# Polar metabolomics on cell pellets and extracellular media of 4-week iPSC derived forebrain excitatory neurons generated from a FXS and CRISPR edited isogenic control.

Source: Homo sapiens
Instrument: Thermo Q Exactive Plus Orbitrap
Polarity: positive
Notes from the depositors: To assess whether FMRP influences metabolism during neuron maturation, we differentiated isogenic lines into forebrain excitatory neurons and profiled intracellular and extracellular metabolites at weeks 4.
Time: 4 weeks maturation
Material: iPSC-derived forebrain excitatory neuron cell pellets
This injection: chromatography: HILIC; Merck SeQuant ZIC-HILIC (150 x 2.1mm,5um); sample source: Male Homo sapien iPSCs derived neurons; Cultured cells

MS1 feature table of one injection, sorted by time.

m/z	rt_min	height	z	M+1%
176.055	8.66	4.4e5	-	-
91.784	8.66	2.6e5	-	-
99.092	8.66	2.0e5	-	-
378.124	8.68	4.2e5	-	-
184.043	8.68	3.8e5	-	-
184.108	8.68	3.7e5	-	-
449.088	8.68	2.2e5	-	-
578.227	8.71	4.1e5	-	-
582.211	8.71	3.4e5	-	-
73.077	8.71	3.1e5	-	-
115.087	8.71	2.9e5	-	-
207.059	8.71	2.7e5	-	-
405.095	8.71	2.3e5	-	-
284.053	8.75	4.4e5	-	-
182.093	8.75	1.9e5	-	-
600.156	8.78	1.8e5	-	-
118.123	8.78	1.6e5	-	-
206.104	8.78	1.3e5	-	-
114.064	8.78	1.2e5	-	-
417.091	8.80	6.3e5	-	-
302.063	8.80	4.5e5	-	-
439.073	8.80	1.9e5	-	-
286.021	8.80	1.0e5	-	-
88.113	8.83	4.2e5	-	-
336.140	8.83	2.7e5	-	-
184.094	8.83	2.3e5	-	-
241.129	8.83	2.0e5	-	-
87.092	8.85	8.2e5	-	-
455.076	8.85	1.7e5	-	-
358.122	8.85	1.4e5	-	-
105.045	8.85	1.2e5	-	-
209.033	8.85	1.1e5	-	-
79.042	8.85	8.8e4	-	-
96.081	8.87	7.4e5	-	-
98.072	8.87	4.1e5	-	-
165.068	8.87	1.1e5	-	-
153.077	8.87	6.8e4	-	-
428.037	8.90	6.0e5	1	17
315.143	8.90	2.6e5	-	-
138.103	8.90	1.8e5	-	-
138.066	8.90	1.5e5	-	-
154.086	8.90	8.1e4	-	-
431.073	8.90	7.6e4	-	-
198.088	8.90	7.3e4	-	-
103.087	8.90	7.3e4	-	-
181.097	8.90	7.2e4	-	-
264.040	8.90	5.1e4	-	-
112.051	8.92	4.3e5	-	-
212.053	8.92	1.7e5	-	-
155.082	8.92	1.5e5	-	-
119.090	8.92	1.0e5	-	-
170.129	8.92	7.5e4	-	-
94.046	8.92	7.2e4	-	-
195.088	8.92	7.0e4	-	-
450.019	8.92	5.3e4	-	-
204.087	8.95	2.2e5	-	-
227.223	8.95	1.8e5	-	-
606.144	8.95	1.6e5	-	-
145.097	8.95	1.1e5	-	-
505.027	8.95	9.1e4	-	-
213.123	8.95	7.8e4	-	-
173.129	8.95	7.3e4	-	-
222.110	8.95	5.6e4	-	-
174.112	8.95	5.2e4	-	-
133.075	8.95	4.6e4	-	-
216.015	8.97	8.7e5	-	-
445.061	8.97	6.9e5	1	10
214.091	8.97	6.9e5	-	-
227.125	8.97	3.2e5	-	-
656.097	8.97	2.2e5	-	-
133.080	8.97	2.0e5	-	-
115.064	8.97	1.9e5	-	-
194.033	8.97	1.6e5	-	-
205.082	8.97	1.1e5	-	-
87.056	8.97	9.6e4	-	-
316.066	8.97	8.2e4	-	-
639.072	8.97	6.9e4	-	-
148.072	8.97	6.8e4	-	-
700.150	8.97	6.7e4	-	-
263.146	8.97	6.0e4	-	-
152.022	8.97	5.9e4	-	-
112.040	8.97	5.6e4	-	-
237.196	8.97	5.5e4	-	-
297.021	8.97	4.9e4	-	-
156.096	8.97	4.1e4	-	-
245.113	8.99	7.2e5	1	13
290.020	8.99	4.5e5	-	-
213.040	8.99	3.5e5	-	-
634.115	8.99	2.8e5	-	-
136.048	8.99	2.3e5	-	-
343.165	8.99	2.3e5	-	-
172.072	8.99	1.8e5	-	-
353.185	8.99	1.5e5	-	-
483.045	8.99	1.4e5	-	-
280.169	8.99	1.4e5	-	-
214.099	8.99	1.4e5	-	-
124.042	8.99	1.2e5	-	-
312.002	8.99	1.2e5	-	-
275.039	8.99	1.2e5	-	-
325.154	8.99	1.1e5	-	-
467.043	8.99	1.1e5	-	-
456.201	8.99	9.7e4	-	-
630.070	8.99	7.7e4	-	-
170.093	8.99	6.5e4	-	-
400.244	8.99	6.1e4	-	-
378.071	8.99	5.2e4	-	-
608.089	9.02	2.8e5	1	28
138.055	9.02	1.9e5	-	-
195.017	9.02	1.5e5	-	-
436.342	9.02	6.8e4	-	-
237.996	9.04	2.9e5	-	-
249.999	9.04	1.3e5	-	-
377.185	9.04	1.3e5	-	-
564.098	9.04	8.7e4	-	-
276.119	9.04	7.9e4	-	-
106.053	9.04	7.7e4	-	-
498.219	9.04	6.7e4	-	-
259.114	9.04	5.1e4	-	-
186.961	9.04	4.7e4	-	-
135.117	9.04	4.7e4	-	-
353.062	9.07	6.9e5	-	-
324.059	9.07	2.2e5	-	-
115.089	9.07	2.1e5	-	-
156.070	9.07	1.9e5	-	-
397.026	9.07	1.1e5	-	-
117.066	9.07	8.5e4	-	-
108.081	9.07	6.1e4	-	-
228.171	9.07	5.8e4	-	-
132.056	9.07	5.8e4	-	-
326.280	9.07	5.3e4	-	-
171.088	9.07	5.0e4	-	-
84.056	9.07	5.0e4	-	-
234.077	9.09	2.9e5	-	-
375.044	9.09	2.6e5	-	-
365.105	9.09	2.2e5	-	-
615.154	9.09	1.3e5	-	-
413.029	9.09	8.9e4	-	-
260.053	9.09	8.1e4	-	-
330.073	9.09	6.7e4	-	-
239.031	9.09	6.7e4	-	-
600.283	9.09	5.6e4	-	-
178.036	9.09	5.6e4	-	-
96.056	9.09	3.8e4	-	-
144.982	9.11	8.6e5	-	-
157.074	9.11	3.2e5	-	-
178.059	9.11	1.8e5	-	-
250.051	9.11	1.7e5	-	-
347.074	9.11	1.3e5	-	-
205.023	9.11	1.2e5	-	-
128.954	9.11	7.6e4	-	-
246.049	9.11	7.5e4	-	-
204.135	9.11	6.0e4	-	-
155.107	9.11	5.9e4	-	-
292.142	9.11	5.4e4	-	-
245.015	9.11	4.2e4	-	-
283.122	9.11	4.1e4	-	-
93.045	9.14	2.1e5	-	-
89.108	9.14	1.7e5	-	-
159.149	9.14	1.3e5	-	-
91.030	9.14	1.2e5	-	-
191.066	9.14	1.1e5	-	-
241.986	9.14	9.9e4	-	-
111.069	9.14	8.7e4	-	-
259.190	9.14	6.1e4	-	-
173.092	9.14	5.3e4	-	-
185.990	9.16	3.8e5	-	-
220.004	9.16	1.9e5	-	-
325.092	9.16	1.6e5	-	-
120.966	9.16	1.3e5	-	-
364.994	9.16	1.2e5	-	-
262.103	9.16	7.8e4	-	-
127.062	9.16	5.9e4	-	-
254.175	9.16	5.7e4	-	-
186.197	9.16	5.3e4	-	-
468.028	9.16	5.0e4	-	-
305.949	9.16	4.2e4	-	-
327.009	9.19	2.6e5	-	-
205.035	9.19	2.1e5	-	-
343.012	9.19	2.1e5	-	-
488.002	9.19	7.0e4	-	-
201.964	9.19	7.0e4	-	-
279.686	9.19	6.9e4	-	-
302.999	9.19	6.3e4	-	-
402.992	9.19	6.3e4	-	-
216.123	9.19	4.2e4	-	-
200.128	9.19	3.8e4	-	-
241.184	9.19	3.6e4	-	-
231.098	9.21	5.7e5	1	10
305.027	9.21	5.4e5	-	-
321.952	9.21	1.3e5	-	-
446.047	9.21	1.3e5	-	-
444.960	9.21	1.1e5	-	-
235.092	9.21	8.6e4	-	-
161.993	9.21	6.3e4	-	-
201.160	9.21	5.6e4	-	-
187.071	9.21	5.5e4	-	-
229.118	9.21	3.9e4	-	-
142.098	9.21	3.8e4	-	-
87.092	9.23	8.3e5	-	-
424.064	9.23	2.0e5	-	-
292.114	9.23	1.1e5	-	-
283.967	9.23	7.9e4	-	-
500.968	9.23	6.2e4	-	-
215.158	9.23	5.1e4	-	-
165.102	9.23	4.8e4	-	-
159.077	9.23	4.7e4	-	-
133.097	9.23	4.5e4	-	-
212.128	9.23	4.1e4	-	-
115.051	9.23	4.0e4	-	-
108.045	9.23	3.4e4	-	-
299.970	9.26	2.2e5	-	-
249.045	9.26	1.9e5	-	-
466.020	9.26	8.0e4	-	-
589.029	9.26	5.8e4	-	-
154.123	9.26	5.4e4	-	-
167.093	9.26	5.2e4	-	-
363.135	9.26	5.1e4	-	-
173.165	9.26	4.7e4	-	-
150.092	9.26	4.0e4	-	-
422.979	9.28	2.1e5	-	-
708.511	9.28	8.6e4	-	-
457.926	9.28	7.6e4	-	-
353.114	9.28	5.3e4	-	-
214.108	9.28	4.5e4	-	-
401.918	9.31	1.3e5	-	-
400.976	9.31	8.1e4	-	-
567.969	9.31	7.2e4	-	-
179.982	9.31	6.6e4	-	-
170.093	9.31	5.5e4	-	-
345.087	9.31	3.6e4	-	-
100.113	9.33	8.4e5	-	-
502.945	9.33	2.5e5	-	-
545.987	9.33	1.4e5	-	-
524.927	9.33	1.2e5	-	-
94.046	9.33	5.5e4	-	-
383.217	9.33	5.5e4	-	-
238.180	9.33	4.6e4	-	-
148.080	9.33	3.6e4	-	-
365.207	9.36	5.6e4	-	-
599.835	9.36	4.9e4	-	-
121.076	9.36	4.6e4	-	-
244.033	9.36	4.0e4	-	-
192.102	9.36	3.7e4	-	-
167.118	9.36	3.7e4	-	-
122.060	9.36	2.9e4	-	-
459.903	9.38	4.9e5	-	-
379.936	9.38	3.1e5	-	-
268.103	9.38	1.6e5	-	-
439.903	9.38	6.7e4	-	-
221.077	9.38	5.9e4	-	-
309.973	9.38	4.4e4	-	-
258.243	9.38	4.3e4	-	-
461.919	9.40	1.1e5	-	-
184.133	9.40	5.8e4	-	-
503.867	9.40	5.3e4	-	-
172.112	9.40	4.6e4	-	-
197.129	9.40	4.5e4	-	-
263.124	9.43	7.2e5	1	10
336.894	9.43	3.9e5	-	-
481.885	9.43	2.3e5	-	-
433.887	9.43	1.1e5	-	-
519.870	9.43	9.0e4	-	-
293.098	9.43	7.8e4	-	-
476.827	9.43	7.0e4	-	-
103.076	9.43	3.9e4	-	-
188.092	9.43	3.8e4	-	-
146.118	9.43	3.7e4	-	-
83.050	9.43	3.7e4	-	-
192.138	9.43	3.6e4	-	-
100.113	9.45	8.4e5	-	-
416.860	9.45	5.7e5	-	-
335.074	9.45	2.0e5	-	-
205.004	9.45	6.2e4	-	-
168.102	9.45	5.3e4	-	-
239.070	9.45	4.7e4	-	-
286.958	9.45	4.2e4	-	-
113.060	9.45	4.0e4	-	-
139.119	9.45	3.6e4	-	-
338.076	9.48	2.0e5	-	-
414.884	9.48	1.9e5	-	-
357.934	9.48	1.9e5	-	-
140.011	9.48	1.3e5	-	-
248.088	9.48	5.6e4	-	-
297.242	9.48	4.7e4	-	-
191.180	9.48	4.4e4	-	-
147.077	9.50	6.4e5	-	-
438.842	9.50	3.5e5	-	-
98.985	9.50	2.0e5	-	-
276.155	9.50	1.6e5	-	-
209.059	9.50	9.4e4	-	-
309.095	9.50	9.0e4	-	-
454.816	9.50	5.3e4	-	-
133.061	9.50	5.0e4	-	-
159.100	9.50	4.8e4	-	-
233.113	9.50	4.7e4	-	-
182.081	9.50	4.1e4	-	-
149.064	9.50	4.0e4	-	-
130.050	9.52	8.6e5	-	-
146.980	9.52	4.1e5	-	-
190.107	9.52	1.4e5	-	-
460.824	9.52	1.0e5	-	-
396.861	9.52	1.0e5	-	-
318.130	9.52	7.1e4	-	-
186.113	9.52	7.0e4	-	-
212.087	9.52	6.9e4	-	-
215.094	9.52	5.3e4	-	-
241.184	9.52	4.7e4	-	-
182.118	9.52	4.2e4	-	-
232.118	9.52	3.5e4	-	-
88.022	9.55	3.7e5	-	-
134.027	9.55	1.8e5	-	-
267.065	9.55	1.3e5	-	-
74.099	9.55	1.2e5	-	-
376.971	9.55	7.0e4	-	-
430.862	9.55	6.2e4	-	-
498.809	9.55	5.8e4	-	-
283.122	9.55	5.5e4	-	-
198.097	9.55	4.5e4	-	-
254.175	9.55	3.7e4	-	-
319.072	9.57	2.0e5	-	-
320.021	9.57	1.9e5	-	-
358.876	9.57	1.8e5	-	-
132.056	9.57	5.3e4	-	-
244.067	9.57	4.5e4	-	-
245.057	9.59	3.1e5	-	-
172.144	9.59	2.7e5	-	-
278.994	9.59	1.5e5	-	-
256.928	9.59	7.0e4	-	-
94.046	9.59	6.4e4	-	-
448.071	9.59	5.3e4	-	-
164.128	9.59	4.9e4	-	-
179.093	9.59	3.8e4	-	-
321.952	9.59	3.8e4	-	-
456.841	9.62	6.6e4	-	-
262.140	9.62	6.2e4	-	-
123.081	9.62	4.9e4	-	-
108.045	9.62	4.4e4	-	-
243.074	9.64	1.0e5	-	-
322.016	9.64	9.5e4	-	-
219.005	9.64	8.6e4	-	-
240.143	9.64	5.2e4	-	-
223.169	9.64	5.2e4	-	-
251.175	9.64	5.0e4	-	-
127.062	9.64	4.7e4	-	-
304.162	9.64	4.1e4	-	-
132.077	9.67	7.7e5	-	-
447.068	9.67	4.1e5	-	-
324.059	9.67	2.9e5	-	-
105.104	9.67	2.4e5	-	-
373.911	9.67	8.2e4	-	-
346.041	9.67	7.4e4	-	-
389.132	9.67	7.3e4	-	-
160.043	9.67	7.0e4	-	-
418.843	9.67	7.0e4	-	-
140.071	9.67	6.7e4	-	-
316.895	9.67	5.6e4	-	-
129.055	9.67	4.9e4	-	-
309.227	9.67	4.5e4	-	-
168.123	9.67	4.1e4	-	-
87.092	9.69	7.7e5	1	8
237.196	9.69	7.5e4	-	-
436.866	9.69	6.7e4	-	-
192.138	9.69	4.5e4	-	-
258.663	9.69	4.4e4	-	-
156.084	9.69	4.2e4	-	-
237.164	9.72	5.8e4	-	-
208.170	9.72	5.1e4	-	-
133.101	9.72	4.5e4	-	-
167.090	9.72	4.4e4	-	-
136.112	9.72	4.0e4	-	-
104.102	9.74	1.3e5	-	-
205.082	9.74	9.3e4	-	-
461.188	9.74	8.6e4	-	-
272.186	9.74	6.0e4	-	-
115.051	9.74	4.6e4	-	-
181.001	9.76	6.8e4	-	-
174.113	9.76	5.0e4	-	-
216.123	9.76	4.3e4	-	-
220.009	9.79	4.8e5	-	-
186.016	9.79	1.6e5	-	-
355.971	9.79	5.3e4	-	-
185.165	9.79	5.0e4	-	-
285.200	9.79	4.0e4	-	-
405.009	9.81	1.8e5	-	-
388.181	9.81	1.3e5	-	-
562.155	9.81	1.1e5	-	-
290.269	9.81	5.9e4	-	-
168.069	9.81	5.9e4	-	-
339.968	9.81	5.7e4	-	-
156.991	9.81	5.2e4	-	-
195.088	9.81	4.6e4	-	-
232.170	9.81	4.0e4	-	-
153.077	9.81	4.0e4	-	-
124.044	9.81	4.0e4	-	-
183.113	9.81	3.4e4	-	-
529.971	9.84	3.7e5	1	29
725.926	9.84	1.2e5	-	-
553.061	9.84	1.1e5	-	-
567.970	9.84	7.9e4	-	-
584.089	9.84	7.5e4	-	-
